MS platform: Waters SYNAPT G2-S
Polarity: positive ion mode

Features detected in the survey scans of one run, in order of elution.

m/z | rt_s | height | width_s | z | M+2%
338.813 | 233 | 2.4e2 | 15 | - | -
177.129 | 233 | 2.0e2 | 28 | - | -
853.235 | 233 | 1.7e2 | 15 | - | -
256.272 | 234 | 3.1e2 | 26 | - | -
461.175 | 234 | 2.5e2 | 47 | - | -
170.129 | 234 | 2.3e2 | 15 | - | -
847.760 | 234 | 2.2e2 | 11 | - | -
121.037 | 234 | 2.1e2 | 58 | - | -
689.248 | 236 | 3.1e2 | 24 | - | -
409.296 | 236 | 2.1e2 | 11 | - | -
348.336 | 238 | 3.0e2 | 21 | - | -
169.969 | 238 | 1.6e2 | 15 | - | -
430.413 | 240 | 2.9e2 | 22 | - | -
327.394 | 240 | 2.8e2 | 22 | - | -
261.137 | 240 | 2.6e2 | 24 | - | -
440.235 | 240 | 2.1e2 | 18 | - | -
312.338 | 240 | 2.1e2 | 32 | - | -
558.452 | 240 | 1.7e2 | 20 | - | -
801.697 | 244 | 2.4e2 | 20 | - | -
706.184 | 244 | 2.3e2 | 34 | - | -
153.113 | 244 | 2.3e2 | 17 | - | -
845.774 | 246 | 3.3e2 | 21 | - | -
195.125 | 246 | 2.3e2 | 30 | - | -
897.800 | 246 | 2.3e2 | 9 | - | -
763.280 | 248 | 2.8e2 | 56 | - | -
542.598 | 248 | 2.0e2 | 11 | - | -
875.432 | 248 | 2.0e2 | 19 | - | -
233.082 | 248 | 1.7e2 | 24 | - | -
259.264 | 250 | 2.7e2 | 18 | - | -
286.320 | 250 | 2.4e2 | 62 | - | -
316.300 | 250 | 2.2e2 | 8 | - | -
705.189 | 250 | 1.7e2 | 19 | - | -
515.269 | 250 | 1.6e2 | 17 | - | -
871.780 | 252 | 2.9e2 | 19 | - | -
837.305 | 252 | 2.9e2 | 37 | - | -
163.098 | 252 | 1.6e2 | 20 | - | -
833.747 | 254 | 1.7e2 | 26 | - | -
138.101 | 257 | 2.3e2 | 20 | - | -
523.503 | 259 | 2.9e2 | 99 | - | -
460.505 | 259 | 2.7e2 | 41 | - | -
